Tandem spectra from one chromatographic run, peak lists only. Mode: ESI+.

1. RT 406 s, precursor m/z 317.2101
pk 119.088 2
pk 149.103 3
pk 163.039 3
pk 176.093 2
pk 221.229 3
pk 224.906 2
pk 231.132 3
pk 245.152 2
pk 315.106 5
pk 315.161 2
pk 315.224 24
pk 317.208 100

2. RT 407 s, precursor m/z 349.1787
pk 131.998 8
pk 133.102 7
pk 151.093 7
pk 201.088 6
pk 215.102 6
pk 279.093 7
pk 285.917 6
pk 302.258 6
pk 304.271 7
pk 309.204 100
pk 310.210 39
pk 327.216 6
pk 329.174 6
pk 347.057 7
pk 347.185 8
pk 347.223 37
pk 347.298 6
pk 349.177 88

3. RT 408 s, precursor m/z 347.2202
pk 111.038 5
pk 111.120 7
pk 112.127 6
pk 130.993 4
pk 169.102 4
pk 174.073 5
pk 192.108 5
pk 200.180 5
pk 201.068 5
pk 203.111 7
pk 205.983 4
pk 215.064 6
pk 219.090 5
pk 274.118 5
pk 309.205 100
pk 326.173 5
pk 343.182 5
pk 347.220 50

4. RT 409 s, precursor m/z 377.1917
pk 107.046 3
pk 131.003 3
pk 241.124 3
pk 261.131 3
pk 262.168 4
pk 308.354 3
pk 309.205 100
pk 310.208 29
pk 311.208 5
pk 328.867 3
pk 329.186 4
pk 363.347 3
pk 375.169 3
pk 375.226 11
pk 375.255 6

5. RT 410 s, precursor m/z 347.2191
pk 111.122 5
pk 112.119 6
pk 192.114 5
pk 199.167 8
pk 233.116 5
pk 234.147 5
pk 269.933 6
pk 278.147 4
pk 306.703 5
pk 309.204 100
pk 324.719 5
pk 326.166 4
pk 327.209 6
pk 328.214 6
pk 332.058 5
pk 345.150 4
pk 345.197 9
pk 347.220 11

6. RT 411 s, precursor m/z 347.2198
pk 111.118 6
pk 112.119 5
pk 121.070 6
pk 149.018 6
pk 159.981 4
pk 177.130 8
pk 191.183 5
pk 193.108 5
pk 232.071 5
pk 249.125 5
pk 253.093 7
pk 272.306 6
pk 275.174 5
pk 280.962 5
pk 298.921 5
pk 309.204 100
pk 312.020 5
pk 345.211 8

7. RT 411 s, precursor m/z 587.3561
pk 109.101 8
pk 186.925 8
pk 253.869 9
pk 255.142 9
pk 285.188 8
pk 293.205 9
pk 301.138 100
pk 301.201 8
pk 302.147 13
pk 303.152 12
pk 309.204 70
pk 310.209 15
pk 312.977 10
pk 317.203 9
pk 340.930 8
pk 363.168 8
pk 377.794 8
pk 551.826 8

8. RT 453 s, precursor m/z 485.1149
pk 129.989 8
pk 135.012 8
pk 159.073 9
pk 228.123 9
pk 245.173 8
pk 255.174 9
pk 264.866 8
pk 293.147 8
pk 318.176 9
pk 369.828 9
pk 411.730 10
pk 413.262 8
pk 470.300 9
pk 482.249 10
pk 482.325 9
pk 482.526 11
pk 483.571 9
pk 485.113 100

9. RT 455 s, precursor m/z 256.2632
pk 54.905 6
pk 102.093 6
pk 119.084 7
pk 129.989 6
pk 130.116 6
pk 133.912 9
pk 135.112 6
pk 159.136 6
pk 160.987 8
pk 166.131 6
pk 168.921 6
pk 172.177 6
pk 187.034 7
pk 195.913 11
pk 236.991 9
pk 239.180 6
pk 248.146 6
pk 256.264 100

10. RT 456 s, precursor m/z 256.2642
pk 121.062 4
pk 160.145 3
pk 195.915 4
pk 199.146 4
pk 205.815 5
pk 213.916 5
pk 221.922 4
pk 239.855 4
pk 254.190 3
pk 254.244 4
pk 256.263 100

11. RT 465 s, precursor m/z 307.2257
pk 149.031 2
pk 149.133 2
pk 155.092 1
pk 156.095 1
pk 164.871 1
pk 184.887 1
pk 199.165 1
pk 202.924 1
pk 239.128 1
pk 248.984 1
pk 259.212 1
pk 287.282 2
pk 290.221 1
pk 301.182 2
pk 305.155 12
pk 305.218 1
pk 305.244 1
pk 307.225 100

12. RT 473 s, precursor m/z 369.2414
pk 105.070 7
pk 178.109 6
pk 191.042 6
pk 197.137 6
pk 208.211 5
pk 211.116 6
pk 227.120 5
pk 229.996 5
pk 230.978 5
pk 243.140 5
pk 255.177 7
pk 281.179 7
pk 292.269 7
pk 297.224 6
pk 299.200 5
pk 331.326 5
pk 342.162 5
pk 369.240 100

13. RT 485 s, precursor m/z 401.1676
pk 185.135 7
pk 199.128 6
pk 201.085 6
pk 235.201 6
pk 253.222 6
pk 283.268 8
pk 288.244 7
pk 316.791 6
pk 321.240 73
pk 322.045 6
pk 322.246 23
pk 357.192 8
pk 363.175 6
pk 382.119 5
pk 398.213 6
pk 399.236 9
pk 399.304 17
pk 401.167 100

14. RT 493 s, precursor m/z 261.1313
pk 115.131 6
pk 159.116 6
pk 162.975 5
pk 192.936 6
pk 215.114 6
pk 217.984 5
pk 220.057 5
pk 221.142 5
pk 238.949 7
pk 242.076 5
pk 258.279 5
pk 259.083 6
pk 259.111 8
pk 259.287 11
pk 261.130 100

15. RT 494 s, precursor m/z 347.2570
pk 141.132 5
pk 151.100 5
pk 151.130 4
pk 157.096 6
pk 187.145 4
pk 195.118 6
pk 203.148 5
pk 207.073 6
pk 231.117 4
pk 231.175 5
pk 237.997 4
pk 301.217 5
pk 303.262 6
pk 331.264 5
pk 344.237 5
pk 345.153 7
pk 345.244 7
pk 347.256 100

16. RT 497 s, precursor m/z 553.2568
pk 119.086 5
pk 189.059 4
pk 226.952 8
pk 255.158 4
pk 277.195 4
pk 281.905 5
pk 288.917 8
pk 334.882 5
pk 339.223 5
pk 419.178 7
pk 458.842 4
pk 492.565 6
pk 505.329 5
pk 515.197 4
pk 535.353 4
pk 551.302 5
pk 551.355 24
pk 553.256 100

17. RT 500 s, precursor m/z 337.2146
pk 95.088 19
pk 97.102 15
pk 111.986 14
pk 171.142 19
pk 194.069 13
pk 201.029 15
pk 235.212 16
pk 236.137 15
pk 252.229 18
pk 263.175 13
pk 304.217 14
pk 318.234 100
pk 318.736 77
pk 319.350 14
pk 319.736 14
pk 324.385 15
pk 327.232 31
pk 327.740 27

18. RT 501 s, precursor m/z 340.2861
pk 97.104 4
pk 123.131 3
pk 158.048 4
pk 196.213 5
pk 207.210 11
pk 224.236 5
pk 231.060 4
pk 249.119 3
pk 250.116 5
pk 252.232 5
pk 263.166 5
pk 304.224 6
pk 313.226 7
pk 318.232 25
pk 318.733 10
pk 327.235 11
pk 327.737 6
pk 340.284 100

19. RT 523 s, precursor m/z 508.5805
pk 133.084 9
pk 155.075 10
pk 200.101 7
pk 201.158 7
pk 253.178 7
pk 270.299 7
pk 286.843 8
pk 301.210 8
pk 308.895 12
pk 326.751 7
pk 327.230 8
pk 339.200 11
pk 437.228 8
pk 441.257 8
pk 445.183 8
pk 453.227 9
pk 467.804 11
pk 508.580 100

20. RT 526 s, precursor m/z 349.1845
pk 154.988 6
pk 155.827 6
pk 161.136 7
pk 198.135 7
pk 260.244 7
pk 301.214 6
pk 302.251 6
pk 303.224 6
pk 303.271 6
pk 305.133 6
pk 313.192 6
pk 325.997 6
pk 329.008 7
pk 329.159 6
pk 333.292 7
pk 346.260 7
pk 347.250 6
pk 349.183 100

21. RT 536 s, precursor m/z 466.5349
pk 179.111 7
pk 194.935 8
pk 212.158 7
pk 213.168 6
pk 238.150 7
pk 257.091 8
pk 276.168 7
pk 288.136 7
pk 289.167 8
pk 305.240 7
pk 330.135 6
pk 345.076 6
pk 399.186 6
pk 463.288 14
pk 463.788 14
pk 464.298 7
pk 464.782 9
pk 466.534 100

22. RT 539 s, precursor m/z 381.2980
pk 109.101 10
pk 110.105 7
pk 127.107 5
pk 133.100 6
pk 158.968 7
pk 204.868 7
pk 219.173 7
pk 226.949 12
pk 297.824 6
pk 301.141 5
pk 338.387 6
pk 342.191 6
pk 353.213 7
pk 366.357 6
pk 378.285 5
pk 379.141 6
pk 379.412 5
pk 381.299 100

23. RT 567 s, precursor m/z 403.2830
pk 115.052 4
pk 149.057 5
pk 226.954 4
pk 261.256 5
pk 274.141 6
pk 277.178 4
pk 283.258 4
pk 289.082 4
pk 321.281 5
pk 326.812 4
pk 335.297 6
pk 367.348 4
pk 400.201 4
pk 400.309 6
pk 400.762 4
pk 401.193 4
pk 401.274 8
pk 403.282 100

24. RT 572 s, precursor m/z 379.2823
pk 171.012 4
pk 243.960 4
pk 245.105 4
pk 256.279 4
pk 264.937 5
pk 308.892 4
pk 331.217 4
pk 331.772 6
pk 377.172 6
pk 379.282 100

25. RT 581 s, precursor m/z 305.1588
pk 149.033 5
pk 230.229 5
pk 245.052 5
pk 257.871 5
pk 276.225 4
pk 286.274 5
pk 287.198 4
pk 303.107 7
pk 303.148 3
pk 303.198 5
pk 305.157 100

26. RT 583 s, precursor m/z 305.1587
pk 121.046 6
pk 132.103 8
pk 158.963 6
pk 162.072 6
pk 181.954 8
pk 199.165 6
pk 216.895 6
pk 220.930 6
pk 235.990 6
pk 238.990 7
pk 263.194 6
pk 265.277 8
pk 302.940 7
pk 303.064 8
pk 303.109 17
pk 303.142 7
pk 305.157 100

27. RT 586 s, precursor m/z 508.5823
pk 177.119 6
pk 210.111 4
pk 226.950 5
pk 250.188 4
pk 270.309 4
pk 305.185 5
pk 378.215 4
pk 378.777 5
pk 387.053 5
pk 402.298 4
pk 445.793 4
pk 446.436 4
pk 449.794 4
pk 459.218 4
pk 474.743 4
pk 474.821 4
pk 505.311 4
pk 508.581 100

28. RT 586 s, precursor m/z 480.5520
pk 137.046 9
pk 226.047 7
pk 226.950 6
pk 233.097 9
pk 254.284 8
pk 258.277 7
pk 259.289 7
pk 347.079 6
pk 353.153 6
pk 358.778 6
pk 399.238 6
pk 413.268 8
pk 414.274 8
pk 415.352 9
pk 418.237 6
pk 441.291 6
pk 478.284 7
pk 480.552 100

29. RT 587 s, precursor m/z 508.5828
pk 140.085 4
pk 143.007 5
pk 153.072 5
pk 226.955 4
pk 233.949 4
pk 237.000 5
pk 270.313 4
pk 270.341 5
pk 411.194 5
pk 439.233 5
pk 450.871 5
pk 461.819 4
pk 465.376 5
pk 469.787 4
pk 492.557 5
pk 493.543 5
pk 506.816 4
pk 508.582 100

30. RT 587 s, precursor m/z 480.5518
pk 140.047 11
pk 142.966 8
pk 157.082 7
pk 175.107 12
pk 226.964 7
pk 270.319 18
pk 283.262 9
pk 311.297 9
pk 312.204 8
pk 318.083 8
pk 343.231 9
pk 370.932 9
pk 409.102 8
pk 411.735 10
pk 465.402 10
pk 477.266 13
pk 478.310 10
pk 480.549 100

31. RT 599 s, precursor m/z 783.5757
pk 197.137 3
pk 301.140 3
pk 393.298 100
pk 394.301 25
pk 395.303 6
pk 413.265 52
pk 414.271 9

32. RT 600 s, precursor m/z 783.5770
pk 121.103 4
pk 217.123 4
pk 226.951 4
pk 257.150 9
pk 259.128 4
pk 282.194 4
pk 301.141 6
pk 345.205 3
pk 393.297 100
pk 394.302 23
pk 395.302 4
pk 413.266 41
pk 414.271 11
pk 415.273 10
pk 415.316 5
pk 444.906 3
pk 445.252 6
pk 566.897 3

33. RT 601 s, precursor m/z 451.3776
pk 246.112 6
pk 281.081 5
pk 285.110 7
pk 301.144 6
pk 320.856 5
pk 377.182 6
pk 377.252 5
pk 381.308 6
pk 385.230 5
pk 387.115 5
pk 413.264 100
pk 414.265 14
pk 419.249 7
pk 448.261 5
pk 449.170 5
pk 449.207 8
pk 449.397 5
pk 451.373 94

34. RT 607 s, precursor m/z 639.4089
pk 158.965 7
pk 201.169 8
pk 226.951 12
pk 227.951 8
pk 232.985 8
pk 243.117 8
pk 283.264 9
pk 359.272 8
pk 362.910 8
pk 402.841 9
pk 429.278 10
pk 431.917 8
pk 443.291 8
pk 491.015 9
pk 515.286 9
pk 516.272 8
pk 637.321 9
pk 639.404 100

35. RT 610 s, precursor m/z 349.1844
pk 155.050 7
pk 158.960 7
pk 196.986 6
pk 201.020 8
pk 204.159 6
pk 304.174 6
pk 306.083 7
pk 347.127 5
pk 347.167 16
pk 347.199 6
pk 349.183 100

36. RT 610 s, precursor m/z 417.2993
pk 107.083 8
pk 149.021 11
pk 216.910 8
pk 216.934 8
pk 305.923 8
pk 315.992 7
pk 323.193 7
pk 332.839 7
pk 349.180 13
pk 353.270 5
pk 358.300 7
pk 400.226 7
pk 414.388 10
pk 415.188 10
pk 415.309 7
pk 417.297 100

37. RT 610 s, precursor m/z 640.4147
pk 128.954 38
pk 139.071 35
pk 187.055 41
pk 233.192 34
pk 266.959 40
pk 283.260 60
pk 301.985 36
pk 311.290 35
pk 312.323 45
pk 336.929 37
pk 366.259 37
pk 378.905 39
pk 438.857 41
pk 458.740 38
pk 570.318 50
pk 637.398 54
pk 638.398 34
pk 640.416 100

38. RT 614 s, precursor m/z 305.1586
pk 107.077 6
pk 177.093 4
pk 241.040 5
pk 302.126 4
pk 303.101 9
pk 303.138 11
pk 305.158 100

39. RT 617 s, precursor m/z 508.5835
pk 133.086 5
pk 197.226 4
pk 215.084 4
pk 215.108 4
pk 257.305 7
pk 259.109 5
pk 269.296 5
pk 270.312 7
pk 371.161 4
pk 437.227 6
pk 438.243 5
pk 442.855 4
pk 443.785 4
pk 450.790 4
pk 465.331 4
pk 478.744 4
pk 497.316 5
pk 508.581 100

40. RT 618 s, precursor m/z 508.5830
pk 151.113 4
pk 226.953 6
pk 259.106 4
pk 279.013 5
pk 295.195 5
pk 306.882 4
pk 335.272 5
pk 362.224 6
pk 374.886 4
pk 394.895 5
pk 415.385 6
pk 427.281 5
pk 437.247 5
pk 441.284 5
pk 499.355 5
pk 501.845 5
pk 506.581 11
pk 508.581 100

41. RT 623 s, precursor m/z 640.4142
pk 226.956 28
pk 298.851 17
pk 311.286 12
pk 348.849 13
pk 364.927 12
pk 407.174 12
pk 434.833 12
pk 454.923 12
pk 471.266 14
pk 508.136 15
pk 569.299 13
pk 570.327 28
pk 582.934 12
pk 633.995 12
pk 637.172 12
pk 637.427 12
pk 638.465 12
pk 640.415 100

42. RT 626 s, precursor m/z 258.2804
pk 120.987 27
pk 137.839 39
pk 172.101 32
pk 187.006 31
pk 187.063 29
pk 189.091 40
pk 202.864 33
pk 239.142 41
pk 240.268 28
pk 241.173 31
pk 256.157 29
pk 256.299 57
pk 256.712 29
pk 258.278 100

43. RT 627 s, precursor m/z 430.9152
pk 149.014 4
pk 158.964 11
pk 159.970 4
pk 170.081 3
pk 177.111 4
pk 226.952 100
pk 227.951 7
pk 252.874 4
pk 294.935 5
pk 351.203 5
pk 361.236 4
pk 362.927 6
pk 391.277 5
pk 415.256 9
pk 428.237 5
pk 428.284 7
pk 429.254 6
pk 429.317 25

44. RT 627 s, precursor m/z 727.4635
pk 226.954 9
pk 243.934 8
pk 250.884 8
pk 300.902 8
pk 320.862 8
pk 356.910 9
pk 373.184 8
pk 401.352 8
pk 428.779 8
pk 524.838 7
pk 625.406 8
pk 670.473 8
pk 679.428 9
pk 685.432 11
pk 686.437 13
pk 699.000 10
pk 725.456 8
pk 727.463 100

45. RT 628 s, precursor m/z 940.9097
pk 158.975 8
pk 226.952 13
pk 273.143 7
pk 320.151 6
pk 362.925 11
pk 430.913 14
pk 442.297 10
pk 498.894 7
pk 504.966 7
pk 508.581 8
pk 522.595 100
pk 522.673 9
pk 523.603 58
pk 524.596 20
pk 541.851 6
pk 702.873 7
pk 741.876 8
pk 907.766 6

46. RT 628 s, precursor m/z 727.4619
pk 200.944 7
pk 216.096 8
pk 226.952 18
pk 270.977 7
pk 310.124 7
pk 311.215 9
pk 320.865 11
pk 352.861 7
pk 362.924 7
pk 441.286 11
pk 442.311 7
pk 456.846 9
pk 565.377 8
pk 571.469 7
pk 593.817 7
pk 661.449 7
pk 685.442 11
pk 727.456 100

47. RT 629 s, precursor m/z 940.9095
pk 226.952 17
pk 227.194 5
pk 227.963 4
pk 265.959 7
pk 291.242 4
pk 336.844 4
pk 362.924 10
pk 430.908 8
pk 442.315 5
pk 483.276 4
pk 515.901 5
pk 522.596 100
pk 523.599 40
pk 524.598 9
pk 525.605 5
pk 525.643 5
pk 536.615 4
pk 891.505 5

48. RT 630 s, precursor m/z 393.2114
pk 106.951 7
pk 149.021 5
pk 158.958 6
pk 226.951 18
pk 265.968 12
pk 278.897 5
pk 310.170 6
pk 345.239 5
pk 373.181 7
pk 375.364 7
pk 391.246 5
pk 393.209 100

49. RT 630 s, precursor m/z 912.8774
pk 158.963 8
pk 160.210 9
pk 181.158 8
pk 226.953 17
pk 240.142 8
pk 317.908 8
pk 362.920 10
pk 393.288 9
pk 441.312 13
pk 480.218 8
pk 494.566 100
pk 495.567 35
pk 522.590 12
pk 579.261 17
pk 580.272 12
pk 607.263 16
pk 622.980 8
pk 639.290 16

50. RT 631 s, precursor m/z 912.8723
pk 226.952 32
pk 243.942 9
pk 300.975 10
pk 360.870 9
pk 362.927 11
pk 430.902 12
pk 441.302 16
pk 494.568 100
pk 495.567 61
pk 495.846 12
pk 503.266 9
pk 508.295 9
pk 522.592 13
pk 547.244 10
pk 552.268 15
pk 579.259 24
pk 607.251 13
pk 639.269 18

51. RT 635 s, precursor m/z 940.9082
pk 158.959 4
pk 226.951 15
pk 294.943 4
pk 301.988 4
pk 315.160 5
pk 362.922 9
pk 363.946 4
pk 401.800 4
pk 430.922 7
pk 441.296 11
pk 522.598 100
pk 522.669 4
pk 522.923 4
pk 523.602 38
pk 524.602 8
pk 525.608 8
pk 537.935 4
pk 598.882 4

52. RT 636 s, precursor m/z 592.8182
pk 156.018 30
pk 173.080 100
pk 177.117 31
pk 238.922 31
pk 252.880 43
pk 252.960 30
pk 253.099 27
pk 267.965 29
pk 275.197 30
pk 320.862 61
pk 325.054 41
pk 335.210 32
pk 456.836 35
pk 525.300 39
pk 527.219 29
pk 589.352 46
pk 589.436 34
pk 590.429 51

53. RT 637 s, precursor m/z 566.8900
pk 90.974 10
pk 158.961 38
pk 226.950 100
pk 231.092 9
pk 284.089 10
pk 285.294 9
pk 294.938 30
pk 362.927 64
pk 363.931 23
pk 396.403 10
pk 410.829 10
pk 430.914 79
pk 435.223 9
pk 498.899 11
pk 563.434 10
pk 564.352 19
pk 564.610 21
pk 565.360 22

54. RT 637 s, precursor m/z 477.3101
pk 133.089 47
pk 135.007 44
pk 177.108 53
pk 228.234 46
pk 256.263 100
pk 265.108 39
pk 271.048 36
pk 277.923 43
pk 298.315 43
pk 340.969 37
pk 355.925 38
pk 407.198 45
pk 411.119 37
pk 441.262 60
pk 441.741 42
pk 458.747 57
pk 459.310 40
pk 475.348 65

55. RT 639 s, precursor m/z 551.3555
pk 115.048 10
pk 122.099 12
pk 130.159 9
pk 184.892 10
pk 226.951 10
pk 282.956 9
pk 296.328 10
pk 311.925 9
pk 331.177 9
pk 379.703 9
pk 444.402 10
pk 481.264 19
pk 486.295 9
pk 536.393 9
pk 547.844 11
pk 549.149 10
pk 549.353 10
pk 551.358 100

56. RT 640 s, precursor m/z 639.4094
pk 122.093 8
pk 184.111 9
pk 226.946 17
pk 270.862 9
pk 283.258 9
pk 320.860 9
pk 337.926 9
pk 392.364 7
pk 441.304 7
pk 459.294 8
pk 504.958 7
pk 569.318 21
pk 570.428 11
pk 619.453 9
pk 620.112 9
pk 620.671 11
pk 637.485 10
pk 639.407 100

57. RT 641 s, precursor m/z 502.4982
pk 158.965 4
pk 179.106 4
pk 184.891 9
pk 226.953 10
pk 227.952 15
pk 232.978 6
pk 284.837 5
pk 320.867 6
pk 333.211 5
pk 388.851 7
pk 433.245 5
pk 437.233 8
pk 458.947 5
pk 499.288 4
pk 500.294 4
pk 500.370 5
pk 500.517 8
pk 502.494 100

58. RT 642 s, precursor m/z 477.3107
pk 45.926 24
pk 198.000 20
pk 199.125 21
pk 200.199 20
pk 228.229 20
pk 256.263 77
pk 270.975 38
pk 308.898 20
pk 312.315 21
pk 326.343 40
pk 391.315 20
pk 441.304 22
pk 457.252 21
pk 470.100 24
pk 474.217 20
pk 474.351 20
pk 475.240 29
pk 477.313 100

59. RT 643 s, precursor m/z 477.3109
pk 130.158 50
pk 173.084 43
pk 183.053 60
pk 228.242 56
pk 254.277 38
pk 256.265 100
pk 284.297 71
pk 311.299 51
pk 312.311 47
pk 318.301 44
pk 321.173 38
pk 339.988 40
pk 432.049 38
pk 441.256 42
pk 459.306 41
pk 474.807 46
pk 475.265 39
pk 477.316 46

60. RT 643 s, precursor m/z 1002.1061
pk 129.984 6
pk 158.965 17
pk 209.116 6
pk 226.949 18
pk 227.017 6
pk 252.876 6
pk 272.157 6
pk 302.208 8
pk 362.929 18
pk 441.300 6
pk 456.838 7
pk 522.594 100
pk 523.596 78
pk 524.596 13
pk 796.761 8
pk 834.770 6
pk 839.647 6
pk 933.787 7

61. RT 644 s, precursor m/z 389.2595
pk 118.977 11
pk 133.091 11
pk 138.848 9
pk 149.022 23
pk 169.104 10
pk 184.888 24
pk 252.873 8
pk 263.113 8
pk 359.206 13
pk 371.233 11
pk 372.237 8
pk 374.233 26
pk 376.248 10
pk 386.235 8
pk 387.160 9
pk 387.201 17
pk 387.249 11
pk 389.260 100

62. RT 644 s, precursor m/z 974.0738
pk 226.951 38
pk 354.902 8
pk 362.931 16
pk 401.931 6
pk 430.914 12
pk 441.299 9
pk 494.564 100
pk 495.566 17
pk 495.835 6
pk 496.564 9
pk 497.546 6
pk 522.586 6
pk 702.864 10
pk 741.807 6
pk 836.838 6
pk 838.842 8
pk 869.302 6
pk 904.562 7

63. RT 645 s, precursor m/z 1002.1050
pk 129.825 7
pk 158.963 12
pk 226.950 15
pk 227.951 7
pk 312.981 6
pk 321.181 6
pk 362.925 22
pk 430.908 9
pk 430.971 6
pk 522.227 6
pk 522.596 100
pk 523.601 43
pk 524.601 12
pk 545.862 6
pk 660.793 7
pk 832.405 6
pk 864.776 6
pk 932.756 6

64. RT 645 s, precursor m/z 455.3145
pk 166.095 4
pk 173.079 4
pk 184.889 4
pk 203.100 5
pk 226.946 5
pk 231.081 6
pk 287.080 4
pk 315.155 4
pk 320.868 10
pk 385.141 5
pk 413.274 4
pk 414.886 5
pk 415.320 4
pk 452.783 5
pk 452.813 5
pk 453.248 4
pk 453.283 4
pk 455.314 100

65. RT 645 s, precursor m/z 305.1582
pk 158.965 4
pk 206.778 5
pk 212.237 4
pk 216.910 5
pk 265.008 5
pk 303.115 7
pk 303.143 13
pk 303.179 4
pk 303.224 5
pk 305.159 100

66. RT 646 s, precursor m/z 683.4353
pk 158.958 6
pk 226.953 22
pk 227.927 8
pk 243.935 7
pk 261.228 6
pk 265.959 8
pk 285.124 6
pk 347.793 7
pk 361.960 6
pk 425.350 6
pk 457.288 6
pk 503.863 6
pk 552.340 7
pk 597.315 9
pk 598.322 6
pk 620.405 6
pk 660.427 6
pk 683.433 100

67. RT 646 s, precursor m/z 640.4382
pk 133.075 74
pk 210.114 64
pk 226.954 96
pk 287.157 54
pk 330.247 55
pk 347.172 62
pk 362.933 100
pk 455.302 63
pk 471.242 63
pk 471.324 65
pk 478.345 56
pk 504.934 70
pk 588.345 73
pk 598.892 62
pk 629.451 55
pk 638.411 65
pk 638.462 62
pk 638.693 74

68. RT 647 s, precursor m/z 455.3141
pk 133.971 4
pk 175.011 4
pk 184.893 9
pk 220.859 5
pk 227.195 4
pk 252.887 4
pk 255.282 4
pk 275.108 5
pk 306.135 4
pk 320.860 4
pk 354.257 4
pk 389.194 4
pk 420.242 4
pk 452.813 5
pk 453.219 5
pk 453.307 4
pk 453.397 6
pk 455.313 100

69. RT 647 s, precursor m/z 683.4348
pk 158.962 9
pk 205.113 7
pk 207.136 7
pk 214.131 8
pk 243.941 9
pk 255.164 7
pk 274.966 7
pk 278.117 7
pk 300.982 7
pk 306.163 10
pk 331.138 7
pk 341.235 6
pk 362.924 11
pk 419.944 7
pk 446.890 7
pk 575.875 8
pk 680.457 11
pk 683.436 100

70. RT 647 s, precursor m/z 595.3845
pk 158.963 10
pk 184.888 14
pk 226.961 9
pk 243.937 7
pk 254.290 8
pk 255.288 8
pk 362.917 8
pk 374.890 8
pk 429.336 7
pk 491.316 7
pk 525.292 8
pk 527.299 11
pk 538.595 7
pk 558.376 9
pk 589.422 9
pk 592.641 9
pk 593.360 14
pk 595.384 100

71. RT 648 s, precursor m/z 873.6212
pk 158.973 13
pk 226.951 23
pk 243.934 11
pk 362.927 14
pk 430.915 23
pk 438.501 40
pk 441.296 74
pk 442.300 33
pk 443.314 11
pk 455.313 100
pk 456.316 31
pk 457.316 15
pk 498.903 13
pk 567.893 14
pk 593.273 18
pk 605.895 12
pk 634.871 11
pk 871.565 23

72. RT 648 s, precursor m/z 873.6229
pk 158.965 13
pk 226.953 48
pk 265.967 13
pk 321.878 9
pk 430.917 26
pk 438.508 25
pk 441.297 74
pk 442.301 19
pk 443.305 13
pk 455.313 100
pk 456.319 19
pk 493.220 12
pk 498.902 11
pk 547.105 9
pk 566.889 18
pk 606.941 10
pk 770.839 13
pk 791.251 9

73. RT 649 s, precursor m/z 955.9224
pk 158.965 10
pk 226.953 15
pk 243.930 7
pk 362.930 11
pk 386.853 6
pk 404.902 6
pk 447.093 6
pk 447.897 6
pk 455.311 8
pk 480.518 37
pk 481.517 9
pk 522.598 100
pk 523.599 63
pk 524.592 16
pk 536.621 9
pk 537.626 6
pk 803.542 6
pk 807.728 6

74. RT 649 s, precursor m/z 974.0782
pk 226.954 27
pk 294.936 7
pk 362.924 9
pk 430.913 12
pk 438.504 10
pk 492.482 8
pk 494.563 100
pk 495.566 27
pk 496.535 7
pk 496.567 7
pk 566.955 7
pk 702.868 15
pk 703.853 8
pk 716.826 6
pk 770.842 10
pk 838.836 7
pk 860.979 6
pk 906.833 9

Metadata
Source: Cyanobacteria
Mass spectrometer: maXis
Preparation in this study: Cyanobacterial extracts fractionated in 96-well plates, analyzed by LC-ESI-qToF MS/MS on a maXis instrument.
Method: LC-ESI-qToF MS/MS, maXis
Dataset: Cyanobacteria
Accession: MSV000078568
